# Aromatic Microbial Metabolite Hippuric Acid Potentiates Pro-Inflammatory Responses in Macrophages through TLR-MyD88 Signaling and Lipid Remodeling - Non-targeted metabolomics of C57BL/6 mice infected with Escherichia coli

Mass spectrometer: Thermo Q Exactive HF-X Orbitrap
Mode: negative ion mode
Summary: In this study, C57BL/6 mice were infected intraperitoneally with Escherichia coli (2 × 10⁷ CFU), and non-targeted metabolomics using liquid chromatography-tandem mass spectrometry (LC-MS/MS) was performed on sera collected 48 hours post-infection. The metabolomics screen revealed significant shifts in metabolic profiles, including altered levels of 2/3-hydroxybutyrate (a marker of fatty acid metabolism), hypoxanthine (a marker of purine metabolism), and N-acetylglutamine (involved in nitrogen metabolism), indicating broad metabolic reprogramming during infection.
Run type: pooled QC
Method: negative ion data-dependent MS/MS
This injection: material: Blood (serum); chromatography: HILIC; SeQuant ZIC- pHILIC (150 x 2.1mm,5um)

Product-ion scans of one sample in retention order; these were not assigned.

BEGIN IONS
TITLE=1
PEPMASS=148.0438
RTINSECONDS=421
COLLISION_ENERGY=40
53.855 86
55.398 77
57.065 69
62.360 84
75.665 98
104.300 100
115.391 93
137.416 90
END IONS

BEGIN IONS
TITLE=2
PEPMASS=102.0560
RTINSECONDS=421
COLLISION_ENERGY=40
73.029 72
99.891 20
102.056 100
END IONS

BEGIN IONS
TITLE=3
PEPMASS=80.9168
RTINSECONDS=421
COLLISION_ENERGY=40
78.959 1
80.917 100
END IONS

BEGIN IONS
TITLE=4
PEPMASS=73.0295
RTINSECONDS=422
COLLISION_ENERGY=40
59.058 1
59.347 1
63.009 1
73.030 100
END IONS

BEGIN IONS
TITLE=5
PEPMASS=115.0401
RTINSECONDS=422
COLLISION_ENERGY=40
97.884 17
97.932 100
END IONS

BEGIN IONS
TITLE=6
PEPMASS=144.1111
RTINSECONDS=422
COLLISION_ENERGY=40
93.559 70
99.926 86
105.695 72
144.111 100
END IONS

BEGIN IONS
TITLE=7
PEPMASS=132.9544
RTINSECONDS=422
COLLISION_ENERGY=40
97.931 100
END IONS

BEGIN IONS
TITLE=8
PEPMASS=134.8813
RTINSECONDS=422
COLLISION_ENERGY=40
99.926 100
102.894 13
106.849 11
END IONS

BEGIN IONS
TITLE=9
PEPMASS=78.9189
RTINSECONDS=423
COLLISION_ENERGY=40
77.878 1
78.919 100
78.959 39
END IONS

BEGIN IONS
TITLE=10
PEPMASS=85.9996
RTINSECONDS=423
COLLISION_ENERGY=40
61.154 7
72.596 6
86.000 100
END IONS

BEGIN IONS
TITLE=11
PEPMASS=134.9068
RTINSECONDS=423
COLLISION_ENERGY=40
86.979 15
98.103 15
99.926 100
END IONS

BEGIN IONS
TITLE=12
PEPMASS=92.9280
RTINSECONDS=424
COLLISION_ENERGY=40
65.040 99
73.012 50
74.991 100
76.987 72
92.928 67
END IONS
